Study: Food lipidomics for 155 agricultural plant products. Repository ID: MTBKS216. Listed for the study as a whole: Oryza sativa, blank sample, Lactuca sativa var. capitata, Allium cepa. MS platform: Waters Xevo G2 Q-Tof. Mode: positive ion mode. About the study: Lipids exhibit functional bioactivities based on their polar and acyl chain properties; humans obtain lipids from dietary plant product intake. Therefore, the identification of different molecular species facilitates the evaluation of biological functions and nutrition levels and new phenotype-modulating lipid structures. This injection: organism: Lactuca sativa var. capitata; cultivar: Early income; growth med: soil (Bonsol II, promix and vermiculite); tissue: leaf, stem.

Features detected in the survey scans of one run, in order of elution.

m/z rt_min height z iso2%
720.670 9.05 3.1e2 - -
864.799 9.06 5.6e2 - -
894.554 9.06 4.7e2 1 -
690.711 9.06 3.1e2 - -
719.454 9.06 3.0e2 - -
1022.896 9.06 1.1e3 - -
716.523 9.06 5.4e2 1 -
792.754 9.06 5.3e2 - -
395.366 9.06 5.0e2 - -
706.651 9.06 4.7e2 - -
971.878 9.06 3.9e2 - -
410.388 9.07 7.7e2 - -
688.481 9.07 6.3e2 - -
662.686 9.07 6.2e2 - -
930.847 9.07 5.7e2 - -
147.935 9.07 6.7e2 - -
714.522 9.07 6.3e2 - -
151.127 9.07 3.0e2 - -
865.802 9.08 4.7e2 - -
547.520 9.08 4.2e2 - -
697.480 9.08 3.5e2 - -
1023.895 9.08 7.3e2 - -
695.463 9.08 4.8e2 - -
129.103 9.08 3.8e2 - -
1392.379 9.08 3.0e2 - -
661.669 9.09 1.5e3 1 -
575.506 9.09 3.9e2 - -
128.110 9.09 3.5e2 - -
970.840 9.09 5.6e2 - -
931.856 9.09 3.9e2 - -
873.563 9.09 3.6e2 - -
759.593 9.09 3.2e2 - -
873.586 9.09 4.8e2 - -
780.542 9.09 3.1e2 - -
1357.327 9.11 6.5e2 - -
1391.418 9.11 6.3e2 - -
894.553 9.11 5.6e2 - -
537.442 9.11 7.6e2 - -
690.508 9.12 1.1e3 - -
970.872 9.12 7.4e2 - -
969.863 9.12 5.8e2 - -
954.866 9.12 4.2e2 - -
712.492 9.12 7.6e2 1 -
791.736 9.12 4.1e2 - -
427.379 9.12 3.6e2 - -
190.958 9.13 1.3e3 - -
1391.406 9.13 1.2e3 1 -
188.957 9.13 8.2e2 - -
890.798 9.13 7.0e2 - -
1023.915 9.13 4.1e2 - -
695.477 9.13 3.6e2 - -
696.457 9.13 3.8e2 - -
158.153 9.13 3.5e2 - -
869.804 9.14 9.7e2 1 -
1022.870 9.14 3.3e2 - -
1395.377 9.15 1.2e3 1 -
167.034 9.15 6.7e2 - -
842.774 9.15 6.2e2 - -
894.540 9.15 6.2e2 - -
1048.929 9.15 5.3e2 - -
898.835 9.15 3.8e2 - -
688.483 9.15 3.3e2 1 -
392.284 9.15 3.0e2 - -
758.580 9.16 4.4e2 - -
149.928 9.16 8.6e2 - -
782.574 9.16 7.1e2 1 -
843.783 9.16 5.0e2 - -
1021.937 9.16 4.8e2 - -
878.552 9.16 4.2e2 2 -
955.847 9.16 3.3e2 - -
855.801 9.17 1.3e3 1 -
1034.856 9.17 8.3e2 - -
870.817 9.17 8.0e2 - -
691.520 9.17 6.9e2 - -
1019.892 9.17 1.1e3 - -
830.793 9.17 1.0e3 - -
147.929 9.17 8.8e2 - -
784.550 9.17 3.5e2 - -
575.506 9.17 3.2e2 - -
1034.904 9.18 1.2e3 - -
1019.875 9.18 6.2e2 - -
856.816 9.18 6.1e2 - -
713.482 9.18 4.8e2 - -
780.552 9.18 3.9e2 - -
1068.754 9.18 3.0e2 - -
1020.897 9.18 1.4e3 - -
830.736 9.18 1.3e3 - -
149.930 9.18 9.0e2 - -
680.632 9.18 7.5e2 - -
1021.881 9.18 7.0e2 - -
1070.734 9.18 3.0e2 - -
830.703 9.19 1.4e3 - -
872.578 9.19 9.1e2 - -
1391.432 9.19 8.5e2 - -
870.828 9.19 7.0e2 - -
1397.403 9.19 4.1e2 - -
831.718 9.19 1.5e3 - -
893.537 9.19 6.2e2 - -
1036.870 9.19 3.6e2 - -
710.475 9.19 3.4e2 - -
190.951 9.19 3.0e2 - -
717.530 9.19 3.0e2 - -
852.795 9.21 5.8e2 - -
1048.892 9.21 4.8e2 - -
1108.930 9.21 4.5e2 - -
747.611 9.22 1.5e3 1 18
995.835 9.22 1.1e3 1 -
997.795 9.22 7.6e2 - -
1392.440 9.22 4.3e2 - -
853.806 9.23 6.8e2 - -
279.158 9.23 4.0e2 - -
999.814 9.23 3.2e2 - -
1081.714 9.24 6.8e2 - -
1022.906 9.24 4.8e2 - -
714.509 9.25 1.4e3 1 -
1083.751 9.25 5.4e2 - -
1062.889 9.25 3.3e2 - -
575.500 9.25 3.1e2 - -
1036.910 9.25 3.0e2 - -
692.630 9.26 1.2e3 - -
998.796 9.26 4.8e2 - -
890.039 9.26 3.7e2 - -
871.564 9.26 1.3e3 - -
878.813 9.26 5.4e2 - -
1084.731 9.26 4.9e2 1 -
610.646 9.26 4.6e2 - -
954.850 9.27 1.4e3 - -
621.653 9.27 9.1e2 - -
879.826 9.27 5.5e2 - -
695.466 9.27 4.6e2 - -
853.705 9.29 5.4e2 - -
955.866 9.30 8.8e2 - -
893.552 9.30 7.7e2 1 -
397.370 9.30 4.7e2 - -
714.500 9.32 1.3e3 - -
169.134 9.32 7.3e2 - -
834.754 9.32 5.2e2 - -
778.732 9.33 7.8e2 - -
878.828 9.33 6.4e2 - -
890.804 9.33 4.5e2 - -
636.663 9.33 4.5e2 - -
907.644 9.33 3.3e2 - -
716.524 9.34 4.9e2 - -
713.494 9.34 4.1e2 - -
682.648 9.34 1.0e3 1 -
758.569 9.34 6.6e2 - -
1514.376 9.34 4.8e2 - -
151.123 9.34 3.7e2 - -
723.677 9.34 3.4e2 - -
889.775 9.34 3.1e2 - -
714.504 9.35 1.6e3 - -
695.641 9.35 1.5e3 - -
391.284 9.35 1.4e3 - -
871.585 9.35 9.3e2 - -
691.507 9.35 6.2e2 - -
784.554 9.35 3.7e2 - -
536.435 9.35 1.0e3 - -
692.524 9.35 3.2e2 - -
880.811 9.36 1.2e3 - -
872.584 9.36 1.0e3 - -
1359.295 9.36 5.2e2 - -
1330.287 9.36 3.6e2 - -
878.812 9.36 3.0e2 - -
778.765 9.36 7.0e2 - -
890.788 9.36 6.2e2 - -
683.645 9.36 5.5e2 - -
697.481 9.36 4.7e2 - -
1389.299 9.36 3.5e2 - -
909.653 9.36 3.4e2 - -
930.834 9.36 3.2e2 - -
1348.275 9.37 8.1e2 - -
190.958 9.37 8.1e2 - -
691.520 9.37 6.5e2 - -
894.538 9.37 4.3e2 - -
905.835 9.37 9.6e2 - -
696.648 9.37 9.0e2 - -
682.664 9.37 8.5e2 1 -
546.506 9.37 6.3e2 - -
125.105 9.37 5.5e2 - -
1331.269 9.37 4.2e2 - -
139.122 9.37 3.5e2 - -
217.193 9.37 3.5e2 - -
576.513 9.37 3.4e2 - -
690.507 9.38 1.2e3 - -
546.513 9.38 9.2e2 - -
1330.232 9.38 5.7e2 - -
823.747 9.38 3.7e2 - -
545.509 9.38 1.5e3 - -
859.808 9.38 5.8e2 - -
1361.281 9.38 4.5e2 - -
904.829 9.38 1.4e3 1 -
712.484 9.38 8.6e2 - -
905.869 9.38 6.1e2 - -
995.844 9.38 5.3e2 - -
881.803 9.38 4.7e2 - -
713.477 9.38 3.5e2 - -
677.622 9.38 3.3e2 - -
904.851 9.39 1.3e3 1 40
696.667 9.39 7.3e2 - -
715.521 9.39 6.8e2 - -
1347.287 9.39 6.7e2 - -
411.395 9.39 4.2e2 - -
804.773 9.39 3.3e2 - -
1359.270 9.40 8.8e2 1 -
736.694 9.40 4.9e2 - -
563.539 9.40 3.7e2 - -
690.496 9.40 1.4e3 - -
820.782 9.40 1.2e3 - -
736.685 9.40 6.3e2 - -
804.786 9.40 3.6e2 - -
782.568 9.41 5.5e2 - -
823.726 9.41 4.1e2 1 -
129.102 9.41 4.1e2 - -
1035.884 9.41 3.2e2 - -
839.831 9.41 3.1e2 - -
190.954 9.42 1.3e3 - -
398.397 9.42 1.1e3 - -
831.754 9.42 1.0e3 - -
207.159 9.42 3.8e2 - -
575.511 9.42 3.6e2 - -
860.768 9.42 3.1e2 - -
931.857 9.42 3.0e2 - -
190.959 9.42 8.4e2 - -
1347.283 9.42 8.2e2 - -
392.282 9.42 3.8e2 - -
690.504 9.43 1.5e3 - -
149.024 9.43 8.1e2 - -
695.450 9.43 5.4e2 - -
830.758 9.43 9.0e2 - -
696.657 9.43 7.7e2 1 -
183.150 9.43 6.0e2 - -
1372.247 9.43 3.6e2 - -
990.968 9.43 3.0e2 - -
990.914 9.43 5.6e2 - -
147.932 9.44 1.2e3 - -
838.816 9.44 6.8e2 - -
784.541 9.44 3.5e2 - -
904.835 9.44 7.8e2 - -
782.546 9.44 3.0e2 - -
894.552 9.45 6.5e2 - -
990.942 9.45 6.0e2 1 -
1007.885 9.45 4.7e2 1 -
597.475 9.45 4.5e2 - -
646.662 9.45 7.3e2 - -
758.571 9.45 7.0e2 - -
717.442 9.45 4.2e2 - -
125.110 9.45 3.3e2 - -
688.487 9.46 4.6e2 - -
537.432 9.46 4.0e2 - -
714.474 9.46 3.6e2 - -
151.124 9.46 3.4e2 - -
756.556 9.46 3.1e2 - -
930.837 9.46 1.6e3 1 23
980.857 9.46 4.0e2 1 -
712.476 9.47 7.9e2 - -
703.717 9.47 5.3e2 - -
171.149 9.47 3.6e2 - -
536.437 9.47 1.3e3 - -
839.826 9.47 4.0e2 - -
832.761 9.47 3.1e2 - -
908.636 9.47 6.4e2 - -
893.558 9.47 3.5e2 - -
1006.876 9.48 6.4e2 - -
871.823 9.48 4.2e2 - -
712.498 9.48 8.6e2 - -
427.384 9.48 3.2e2 - -
846.802 9.48 3.0e2 - -
149.932 9.49 9.7e2 - -
392.287 9.49 6.7e2 - -
691.512 9.49 6.0e2 1 -
908.662 9.49 5.1e2 - -
716.508 9.49 4.1e2 - -
932.867 9.49 8.3e2 - -
169.130 9.49 5.2e2 - -
871.813 9.49 5.1e2 - -
872.836 9.49 4.5e2 - -
537.424 9.49 3.8e2 - -
279.163 9.49 3.6e2 - -
993.856 9.49 3.2e2 - -
338.336 9.49 3.1e2 - -
663.692 9.50 1.1e3 - -
1466.416 9.50 8.6e2 1 -
820.773 9.50 8.5e2 1 -
1470.418 9.50 5.7e2 - -
1007.899 9.50 5.7e2 - -
563.538 9.50 5.4e2 - -
575.503 9.50 5.3e2 - -
1006.894 9.50 4.6e2 - -
784.580 9.50 4.1e2 - -
395.364 9.50 3.3e2 - -
1431.388 9.50 1.1e3 - -
909.653 9.50 9.0e2 - -
170.130 9.51 1.1e3 1 -
149.018 9.51 6.9e2 - -
695.453 9.51 4.8e2 - -
831.801 9.51 1.6e3 1 -
907.639 9.51 1.4e3 - -
910.648 9.51 8.9e2 - -
562.536 9.51 7.3e2 - -
856.817 9.51 6.4e2 - -
285.253 9.51 5.9e2 - -
824.719 9.51 3.6e2 - -
820.761 9.51 4.5e2 - -
780.556 9.51 3.0e2 - -
694.644 9.52 8.1e2 - -
183.143 9.52 5.8e2 - -
909.637 9.52 7.2e2 - -
1469.421 9.52 6.8e2 - -
832.808 9.52 6.7e2 - -
908.651 9.52 5.7e2 - -
548.513 9.52 3.9e2 - -
713.458 9.52 3.6e2 - -
645.663 9.52 3.3e2 - -
717.455 9.52 3.1e2 - -
1465.420 9.53 8.1e2 1 -
662.661 9.53 4.5e2 - -
562.521 9.53 4.2e2 - -
125.109 9.53 4.7e2 - -
830.807 9.54 1.2e3 - -
758.554 9.54 7.5e2 - -
697.472 9.54 3.6e2 - -
1470.457 9.54 4.5e2 - -
888.813 9.54 4.0e2 - -
820.779 9.54 1.1e3 - -
844.793 9.54 5.0e2 1 -
575.506 9.54 3.2e2 - -
871.572 9.55 1.4e3 - -
713.492 9.55 5.4e2 - -
1466.392 9.55 7.6e2 - -
1431.340 9.55 3.5e2 - -
199.168 9.55 3.0e2 - -
546.497 9.56 1.1e3 - -
716.520 9.56 4.1e2 - -
782.566 9.56 4.1e2 - -
690.509 9.57 1.4e3 - -
688.498 9.57 5.5e2 - -
171.148 9.57 3.9e2 - -
781.551 9.57 3.2e2 - -
169.130 9.57 6.3e2 - -
982.871 9.57 6.1e2 - -
139.123 9.57 5.4e2 - -
537.438 9.57 5.4e2 - -
844.807 9.57 4.3e2 - -
907.649 9.58 7.2e2 - -
712.488 9.58 6.0e2 - -
1468.414 9.58 5.6e2 - -
111.094 9.58 4.9e2 - -
547.522 9.58 4.3e2 - -
998.901 9.58 4.1e2 - -
1062.905 9.58 4.0e2 - -
190.959 9.58 8.3e2 - -
279.162 9.58 3.3e2 - -
167.034 9.58 3.4e2 - -
170.123 9.59 7.1e2 - -
894.534 9.59 4.7e2 1 -
207.159 9.59 3.2e2 - -
1020.885 9.60 7.9e2 - -
537.448 9.60 3.0e2 - -
545.501 9.60 1.1e3 - -
872.577 9.60 1.1e3 - -
1430.410 9.60 5.3e2 - -
983.876 9.60 3.4e2 - -
1006.890 9.61 1.4e3 - -
1428.349 9.61 5.1e2 - -
693.447 9.61 3.0e2 - -
1007.876 9.61 6.4e2 - -
1048.933 9.61 5.5e2 - -
575.499 9.61 4.6e2 - -
859.821 9.61 4.0e2 - -
760.585 9.61 3.7e2 - -
697.484 9.61 3.5e2 - -
758.550 9.61 3.1e2 - -
897.832 9.61 3.0e2 1 -
893.558 9.62 4.8e2 - -
410.390 9.62 4.1e2 - -
766.649 9.62 3.3e2 - -
696.662 9.62 3.2e2 - -
1062.930 9.63 5.5e2 - -
780.542 9.63 3.7e2 - -
695.462 9.63 6.1e2 - -
1047.914 9.63 4.7e2 - -
758.570 9.63 4.3e2 - -
392.291 9.63 3.8e2 - -
957.881 9.64 1.2e3 1 -
1008.877 9.64 5.4e2 - -
898.827 9.64 4.8e2 - -
716.523 9.64 4.1e2 - -
188.959 9.64 7.6e2 - -
907.515 9.64 3.3e2 - -
537.445 9.65 4.1e2 - -
125.110 9.65 3.8e2 - -
715.526 9.65 3.7e2 - -
688.688 9.65 5.6e2 1 -
171.150 9.65 4.7e2 - -
956.891 9.65 8.9e2 - -
188.956 9.65 7.8e2 - -
1048.915 9.65 6.0e2 - -
897.850 9.65 6.0e2 - -
1535.109 9.65 3.9e2 - -
1428.384 9.66 4.4e2 - -
